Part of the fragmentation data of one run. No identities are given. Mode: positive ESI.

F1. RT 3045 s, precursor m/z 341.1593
<mz>91.015 72.986 325.953 73.968 100.045 56.961 71.071 92.092 85.049 54.902 125.151 300.021 268.889 195.868 314.353 314.690 69.049 325.384 153.069 257.845 268.243 229.227 250.908 228.060 283.931 87.030 72.021 301.103 102.050 174.190 265.194 175.073 111.000 74.962 109.055 223.235</mz>
<ab>100.0 85.9 35.4 35.2 32.6 31.0 26.5 20.3 14.6 12.5 8.4 8.1 8.0 7.5 6.7 6.7 6.6 6.3 6.1 5.9 5.7 5.6 5.5 5.4 5.0 4.8 4.7 4.6 4.5 4.4 4.4 4.3 4.3 4.3 4.1 4.0</ab>

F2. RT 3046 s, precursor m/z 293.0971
<mz>101.037 123.069 148.976 196.991 58.972 56.912 180.997 177.081 81.096 71.094 275.205 163.192 237.058 69.006 135.145 257.188 137.133 151.076 205.011 232.923 165.061 147.098 97.053 251.258 119.127 174.878 201.210 72.984 104.966 192.873 247.303 93.057 132.880 108.995</mz>
<ab>100.0 89.7 17.8 12.7 11.1 10.7 7.3 7.2 6.7 6.6 6.6 4.6 4.5 4.3 4.1 4.0 3.8 3.5 3.4 2.9 2.8 2.8 2.8 2.8 2.4 2.4 2.3 2.3 2.3 2.2 2.2 2.2 2.1 2.1</ab>

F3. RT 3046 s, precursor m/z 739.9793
<mz>184.081 185.080 102.079 555.910 698.072 88.010 284.769 722.144 470.785 667.861 403.075 492.704 574.588 556.247 639.033 408.671 686.763 429.852 514.154 535.124 641.304 636.450 507.753 80.904 360.017 716.149 561.090 628.771 482.214 181.980 537.928 98.987 345.045 265.209 560.733 710.436</mz>
<ab>100.0 15.9 14.9 9.2 5.6 5.2 5.0 4.7 4.5 4.1 4.1 4.0 4.0 3.9 3.7 3.5 3.4 3.3 3.2 3.2 3.1 3.0 3.0 2.9 2.8 2.6 2.5 2.5 2.5 2.5 2.4 2.3 2.3 2.3 2.2 2.1</ab>

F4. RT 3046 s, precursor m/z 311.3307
<mz>238.971 221.134 224.963 91.023 73.052 56.917 227.045 69.063 71.089 85.048 101.125 83.110 95.100 111.130 108.985 167.084 149.157</mz>
<ab>100.0 85.6 41.1 17.8 17.8 7.5 6.6 4.7 4.1 3.4 3.4 2.8 2.7 2.7 2.6 2.3 2.2</ab>

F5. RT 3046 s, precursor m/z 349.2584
<mz>147.014 228.814 56.949 331.141 149.041 119.049 121.006 71.021 58.922 107.097 162.988 229.267 105.074 289.210 179.230 122.853 293.282 307.129 265.119 116.097 260.090 80.985 153.136 117.035 230.879 101.013 254.982 112.863 225.249 287.019 239.201 331.922 262.232 85.040 243.138 59.936</mz>
<ab>100.0 36.6 24.5 20.6 17.2 13.0 7.2 7.1 6.5 6.3 6.3 5.8 5.4 5.3 5.1 4.9 4.8 4.6 4.4 4.3 4.3 4.3 4.2 4.1 4.1 4.0 4.0 3.7 3.5 3.5 3.5 3.4 3.4 3.4 3.4 3.3</ab>

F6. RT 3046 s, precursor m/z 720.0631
<mz>88.110 525.698 402.771 554.873 567.871 512.714 523.808 485.931 431.028 359.232 426.880 469.963 541.901 538.863 620.936 469.270 527.596 582.837 654.299 554.314 546.647 497.961 85.079 550.877 570.364 529.953 397.737 143.115 512.012 227.960 135.041 107.054 387.083 417.699 547.901 445.928</mz>
<ab>100.0 43.8 28.5 21.3 21.3 19.2 15.1 12.8 11.4 11.4 11.3 10.9 10.4 10.3 9.9 9.7 9.7 9.1 9.1 9.1 8.4 8.2 8.2 7.8 7.5 7.4 7.1 7.0 6.9 6.8 6.6 6.6 6.5 6.2 6.2 6.1</ab>

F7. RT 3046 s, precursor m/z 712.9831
<mz>465.879 560.970 423.695 511.778 575.959 507.911 571.622 637.068 603.160 498.461 432.169 602.791 369.178 480.950 575.578 299.183 396.838 353.094 353.725 539.839 492.960 241.027 211.224 393.078 466.947 527.395 453.299 519.099 472.849 283.278 300.845 606.907 256.014 452.050 392.698 484.818</mz>
<ab>100.0 53.3 39.3 33.5 29.9 28.5 25.7 24.5 24.2 23.2 23.0 22.4 22.2 21.5 19.2 19.0 18.0 15.7 14.4 13.1 12.4 12.3 12.0 11.7 11.5 11.5 11.5 11.4 11.2 11.2 11.1 11.1 10.4 10.0 9.5 9.5</ab>

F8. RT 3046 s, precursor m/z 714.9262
<mz>383.736 509.837 577.931 467.868 425.796 482.830 513.814 605.047 120.951 563.024 563.722 440.883 541.677 542.170 520.811 535.994 514.777 426.229 495.917 441.320 399.860 494.806 398.853 590.817 424.913 384.337 481.701 439.806 413.126 451.823 397.851 370.710 369.442 355.922 430.780 441.840</mz>
<ab>100.0 85.2 81.2 73.3 58.7 55.7 48.3 43.1 31.9 31.4 27.6 24.2 23.4 20.3 16.7 15.3 14.3 13.8 13.2 13.1 11.9 11.7 11.6 11.3 10.7 10.4 9.1 8.9 8.9 8.7 8.3 8.3 8.1 7.4 7.3 7.3</ab>

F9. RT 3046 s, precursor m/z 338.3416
<mz>56.959 249.053 210.169 70.974 100.091 267.271 102.116 83.072 111.081 213.226 109.092 97.109 69.102 149.023 84.987 203.055 98.130 221.119 146.962 305.308 165.168 259.156 101.095 54.994 276.938 323.191 84.045 73.088 209.124 59.080 57.904 163.104 192.930 141.105 113.016 322.092</mz>
<ab>100.0 45.0 40.9 36.2 36.2 35.9 30.2 28.3 27.5 25.2 24.2 22.6 22.2 21.3 18.7 17.7 17.3 16.6 16.1 15.7 15.1 14.6 14.5 14.0 13.5 13.0 12.7 12.2 12.2 11.9 11.3 11.0 10.9 10.9 10.7 10.7</ab>

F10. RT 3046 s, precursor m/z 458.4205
<mz>88.059 102.071 127.137 308.174 199.062 74.048 181.004 197.913 109.036 359.111 311.104 203.195 71.001 440.212 133.034 357.846 217.032 139.054 420.343 454.435 416.774 362.001 435.468 234.129 370.455 360.215 412.368 413.738 250.188 364.320 145.994 204.830 315.327 352.306 202.106 100.065</mz>
<ab>100.0 67.7 53.5 32.1 25.0 17.9 16.5 12.4 12.1 11.8 11.5 11.3 10.5 9.8 9.5 9.0 8.9 7.8 7.3 6.9 6.6 6.3 5.6 5.4 5.3 5.1 5.0 5.0 5.0 5.0 4.7 4.7 4.5 4.4 3.7 3.7</ab>

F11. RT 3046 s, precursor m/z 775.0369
<mz>315.336 314.314 509.905 714.972 541.910 513.859 577.947 314.893 604.979 425.858 225.207 467.883 590.962 239.070 514.907 483.035 371.867 549.067 440.790 371.234 609.818 354.773 540.877 184.034 495.052 439.928 424.698 537.106 456.806 426.388 295.987 315.745 501.398 592.188 278.192 552.521</mz>
<ab>100.0 79.8 59.7 44.9 38.9 37.0 33.5 33.3 26.9 24.6 22.8 22.7 21.4 20.9 19.9 19.8 18.4 16.1 16.0 15.6 14.5 12.4 12.3 10.9 10.9 10.5 10.4 10.3 10.1 9.6 9.2 9.0 8.7 8.6 8.5 8.4</ab>

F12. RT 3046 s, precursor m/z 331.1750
<mz>99.036 90.987 56.952 81.039 95.089 270.985 71.009 92.043 313.356 97.023 83.077 109.041 148.945 312.994 228.941 117.123 108.016 257.297 176.935 150.096 201.029 241.240 123.094 242.106 223.945 174.798 158.903 101.926 237.935 110.945 239.093 59.007 137.121 88.052 67.026 275.033</mz>
<ab>100.0 12.0 10.5 10.2 10.2 9.0 8.4 7.9 7.7 7.2 7.0 6.8 6.7 6.4 6.2 5.8 5.7 4.7 4.7 3.7 3.7 3.6 3.6 3.5 3.5 3.5 3.3 3.2 3.2 3.2 3.2 3.2 3.2 3.0 2.9 2.9</ab>

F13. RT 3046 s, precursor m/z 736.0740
<mz>88.061 524.906 551.990 73.998 619.000 620.838 510.107 467.945 383.692 694.173 482.664 566.102 521.158 594.014 525.861 444.906 355.786 553.006 82.973 652.145 496.778 525.424 482.043 574.804 514.867 429.022 483.811 470.845 184.097 485.807 508.679 513.783 554.153 529.003 657.468 651.623</mz>
<ab>100.0 82.3 67.7 55.5 27.6 27.4 24.1 23.5 22.3 18.3 16.6 16.3 15.7 14.0 13.3 12.4 11.7 11.6 11.3 11.1 10.7 10.7 10.7 10.4 10.2 9.8 9.8 8.9 8.8 8.7 8.7 8.7 8.5 8.3 8.3 7.9</ab>

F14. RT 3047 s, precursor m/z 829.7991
<mz>570.568 523.395 183.977 571.280 523.845 646.434 225.160 95.027 699.505 85.040 242.957 109.073 123.133 189.061 499.429 770.616 770.272 469.132 735.000 81.075 649.453 327.213 111.084 734.601 416.178 146.843 569.492 357.143 85.984</mz>
<ab>100.0 43.7 36.1 11.5 8.0 7.5 5.9 4.8 4.6 4.4 4.1 3.8 3.5 3.4 3.4 3.1 3.0 2.7 2.7 2.6 2.5 2.5 2.4 2.3 2.3 2.2 2.1 2.1 2.1</ab>

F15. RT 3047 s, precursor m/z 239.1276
<mz>102.110 221.090 91.121 105.005 56.916 73.012 88.963 109.104 66.946 55.026 123.039 58.969 175.074 97.111 71.004 165.001 211.033 137.057 83.101 110.984 193.188 151.070 69.086 80.977 147.139 59.983 161.141 118.956 155.076 183.090 113.015 133.108 43.020 79.064 134.835 85.033</mz>
<ab>100.0 99.4 61.1 47.7 37.7 33.9 26.4 12.8 12.7 11.8 11.5 11.2 11.1 10.0 9.7 9.4 8.0 7.8 7.5 7.1 6.8 6.5 6.4 6.2 6.1 5.6 5.5 5.3 5.2 4.6 4.4 4.4 4.2 4.1 4.0 3.9</ab>

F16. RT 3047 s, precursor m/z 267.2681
<mz>56.982 98.955 123.125 97.059 81.043 71.100 83.041 148.912 69.014 54.945 151.025 249.165 147.009 118.965 121.087 211.133 155.122 189.196 193.135 169.080 207.216 133.033 105.077 84.974 225.090 179.046 165.015 101.091 209.102 103.101 111.117 191.094 134.951 153.018 124.936 136.921</mz>
<ab>100.0 25.1 24.0 23.1 21.1 20.6 19.9 16.8 16.5 15.4 15.2 14.7 14.3 11.2 11.0 10.0 10.0 10.0 9.5 8.6 8.3 8.1 8.0 7.5 7.3 6.9 6.7 6.6 6.4 6.1 6.1 6.0 5.7 5.6 5.4 5.3</ab>

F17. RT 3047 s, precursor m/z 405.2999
<mz>227.074 71.009 102.111 148.922 298.145 240.182 227.918 225.094 226.037 56.912 224.042 296.998 223.096 241.043 241.999 295.982 221.961 276.941 345.047 91.056 387.178 299.223 168.992 324.227 298.804 163.158 84.880 301.008 367.401 73.016 151.103 123.091 245.215 158.970 283.967 172.040</mz>
<ab>100.0 85.6 83.1 77.3 77.1 57.3 55.6 51.1 49.6 48.3 41.6 35.8 30.9 30.1 27.0 26.4 25.0 23.6 20.5 20.2 20.0 19.7 19.4 19.3 18.2 17.9 17.7 17.7 17.5 17.5 17.4 17.2 17.1 16.6 16.1 15.6</ab>

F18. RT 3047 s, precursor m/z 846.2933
<mz>239.184 220.979 149.057 295.042 299.103 549.937 489.598 612.606 631.963 225.201 227.116 284.922 337.976 368.940 547.456 269.046 312.937 372.141 243.103 518.539 284.114 514.735 354.907 438.871 471.170 169.134 298.233 478.910 358.926 379.986 90.970 514.044 297.188 680.972 122.885 318.905</mz>
<ab>100.0 70.1 58.9 50.0 49.3 35.2 34.5 34.1 32.0 30.9 28.6 27.9 26.8 26.8 26.3 26.1 25.0 20.8 20.2 19.6 19.6 18.1 17.5 17.4 15.0 14.6 14.2 13.9 13.7 13.5 13.0 12.4 12.4 12.3 11.6 11.5</ab>

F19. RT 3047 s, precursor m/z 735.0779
<mz>551.044 508.965 183.968 523.727 524.073 88.102 656.908 481.783 439.882 383.057 424.993 103.131 402.391 512.133 614.840 467.012 525.136 413.915 467.430 674.813 623.233 385.968 543.903 552.015 385.217 401.900 524.493 588.451 591.006 564.734 719.463 168.848 505.929 457.689 573.434 484.766</mz>
<ab>100.0 51.4 41.6 39.3 39.0 30.5 26.7 25.4 23.8 21.8 21.3 20.1 19.7 19.0 18.7 18.2 16.4 16.3 15.3 14.5 14.4 12.7 12.7 12.6 12.5 12.1 11.6 11.4 11.3 11.1 10.7 10.3 10.0 9.9 9.4 9.3</ab>

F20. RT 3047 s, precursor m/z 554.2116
<mz>385.713 427.899 470.041 357.825 469.654 222.982 511.806 226.956 102.068 354.855 356.691 426.703 512.258 299.246 298.086 241.041 221.029 459.755 427.216 225.015 371.008 469.014 239.123 303.063 386.263 453.517 301.056 284.842 357.007 373.154 150.978 240.269 148.974 446.686 239.901 515.734</mz>
<ab>100.0 57.6 29.4 24.7 21.3 13.3 12.4 12.0 11.2 10.2 9.9 9.3 8.0 8.0 6.6 6.5 6.0 5.7 5.6 5.5 5.3 5.1 4.9 4.7 4.3 4.3 4.2 3.9 3.5 3.4 3.2 3.1 3.0 2.9 2.8 2.8</ab>

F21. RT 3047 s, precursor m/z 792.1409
<mz>184.100 315.131 775.199 120.883 651.387 314.119 415.806 497.093 85.049 705.625 548.697 101.949 203.111 611.157 252.177 567.692 506.805 501.870 549.007 542.776 526.184 476.712 408.872 453.180 527.161 721.817 316.097 514.615 768.366 672.325 495.337 269.073 542.287 479.714 731.406 455.796</mz>
<ab>100.0 64.5 50.8 34.5 33.1 26.1 26.1 25.3 24.5 23.2 21.2 20.2 19.9 19.7 18.6 18.5 16.2 15.4 15.0 14.9 13.9 13.8 13.7 13.7 13.2 13.1 13.0 12.8 11.9 11.3 11.0 10.9 10.8 10.8 10.8 10.6</ab>

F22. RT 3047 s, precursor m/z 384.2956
<mz>58.990 356.890 117.073 328.165 56.986 102.140 85.059 111.102 88.112 175.017 338.109 81.053 367.155 213.116 327.796 68.918 83.025 121.074 142.139 366.143 324.074 325.921 109.056 233.220 285.179 303.196 70.952 226.229 165.176 240.078 89.051 107.887 125.121 131.138 73.953 135.025</mz>
<ab>100.0 57.5 46.8 44.9 40.4 36.5 33.8 27.4 26.2 23.0 22.4 21.9 21.9 18.0 16.5 14.9 13.9 13.7 13.3 13.0 11.2 10.9 10.2 10.1 9.4 8.6 8.3 8.0 7.4 7.3 7.0 6.9 6.9 6.7 6.5 6.5</ab>

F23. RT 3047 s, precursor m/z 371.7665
<mz>357.680 286.011 355.910 91.078 284.979 74.033 270.007 92.047 357.058 301.889</mz>
<ab>100.0 14.3 13.5 7.0 5.5 2.9 2.8 2.5 2.4 2.1</ab>

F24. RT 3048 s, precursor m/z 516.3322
<mz>102.098 355.274 119.061 327.284 415.075 422.435 90.100 134.980 424.338 460.255 154.961 216.265 455.662 239.140 420.990 249.035</mz>
<ab>100.0 20.0 14.2 11.0 4.7 3.8 3.4 2.9 2.8 2.7 2.5 2.4 2.2 2.2 2.1 2.1</ab>

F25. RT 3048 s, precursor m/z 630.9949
<mz>356.777 398.845 371.837 413.824 441.125 464.838 372.689 497.785 437.808 482.942 521.876 506.983 423.055 548.924 399.300 371.443 398.358 373.015 594.997 566.797 301.127 363.137 242.226 480.103 613.128 438.471 543.066 414.298 549.347 386.385 392.907 298.837 284.036 564.306 392.251 202.133</mz>
<ab>100.0 38.1 37.1 24.0 20.9 17.3 17.3 13.0 12.2 12.1 11.9 11.7 11.4 11.2 9.5 8.9 8.6 8.5 7.6 7.3 6.9 6.1 6.1 6.0 5.8 5.7 5.4 5.3 5.1 5.0 4.8 4.8 4.8 4.6 4.6 4.5</ab>

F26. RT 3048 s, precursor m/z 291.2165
<mz>121.017 196.998 56.966 59.017 105.045 273.079 123.114 231.010 89.049 81.008 179.115 194.967 162.973 191.190 249.024 218.874 95.081 147.096 255.163 158.930 213.081 149.102 244.902 54.965 130.989 99.062 109.065 68.982 164.873 181.154 83.026 169.191 113.061 215.136 111.093 171.075</mz>
<ab>100.0 38.7 30.2 29.1 21.9 20.5 14.1 13.1 10.3 10.2 9.1 8.1 7.6 7.5 7.4 7.2 7.1 7.0 6.8 6.8 6.7 6.6 5.6 5.5 5.3 4.8 4.7 4.6 4.4 4.1 3.9 3.9 3.8 3.6 3.3 3.3</ab>

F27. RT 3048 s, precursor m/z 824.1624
<mz>102.072 552.937 88.059 525.823 510.882 584.704 612.779 183.909 585.186 468.657 524.846 400.950 338.266 552.010 806.200 779.609 511.288 469.071 443.169 551.611 185.002 124.157 384.922 640.474 526.657 557.630 472.172 485.138 441.385 504.948 486.361 441.835 806.513 489.975 399.420 652.956</mz>
<ab>100.0 66.7 48.0 46.4 33.3 26.0 24.6 21.8 20.8 17.2 15.4 15.4 13.8 13.5 12.2 11.9 11.6 11.2 11.1 11.0 10.6 10.6 10.5 10.3 9.9 9.9 9.8 9.4 9.2 9.2 9.2 9.0 9.0 8.8 8.7 8.3</ab>

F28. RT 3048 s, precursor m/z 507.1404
<mz>122.986 381.947 88.093 423.734 424.049 353.750 354.133 381.219 412.011 287.246 132.931 124.036 465.720 472.957 102.067 466.202 419.980 411.177 409.777 89.060 234.987 165.203 356.730 243.130 477.862 81.052 148.854 175.160 403.919 153.952 244.792 278.120 181.102 475.062 353.414 56.914</mz>
<ab>100.0 55.6 37.1 27.6 26.4 24.6 19.7 18.4 15.7 15.3 13.7 13.5 12.9 12.3 11.5 11.2 9.5 8.3 8.1 7.3 6.9 6.9 6.8 6.6 6.4 6.3 5.8 5.6 5.6 5.5 5.2 5.0 5.0 4.7 4.6 4.6</ab>

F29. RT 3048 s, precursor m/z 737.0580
<mz>554.051 88.081 526.891 511.935 585.887 401.958 385.787 183.968 436.663 469.732 103.121 568.024 621.115 357.920 426.873 552.846 427.992 729.417 468.696 620.683 375.291 439.731 638.695 406.839 554.515 531.065 367.405 442.709 312.998 540.872 499.792 527.293 555.141 541.184 484.432 92.903</mz>
<ab>100.0 80.7 77.3 60.8 56.3 38.9 34.1 33.4 32.0 25.7 25.3 24.2 23.4 23.3 23.1 19.8 19.4 18.0 17.1 16.9 16.6 16.4 15.8 14.9 14.9 14.6 13.4 12.6 12.4 12.3 11.7 11.4 11.0 10.8 10.8 10.7</ab>

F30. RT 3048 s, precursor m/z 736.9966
<mz>102.117 552.997 525.872 658.846 468.897 426.881 584.982 88.088 510.754 441.980 511.121 103.121 483.774 616.909 526.232 427.905 385.091 540.054 74.030 356.800 493.598 567.153 482.810 550.874 400.840 497.085 492.885 557.793 515.137 468.278 412.784 452.242 565.053 227.168 478.417 212.924</mz>
<ab>100.0 73.9 30.7 22.6 20.8 20.2 20.1 18.8 17.9 11.8 10.7 10.7 9.8 9.8 9.0 7.1 6.8 6.7 6.2 5.6 5.6 5.1 4.4 4.2 4.2 4.0 3.6 3.4 3.4 3.3 3.1 3.1 3.0 2.9 2.9 2.7</ab>

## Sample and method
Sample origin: Homo sapiens
Instrument: Orbitrap Eclipse
This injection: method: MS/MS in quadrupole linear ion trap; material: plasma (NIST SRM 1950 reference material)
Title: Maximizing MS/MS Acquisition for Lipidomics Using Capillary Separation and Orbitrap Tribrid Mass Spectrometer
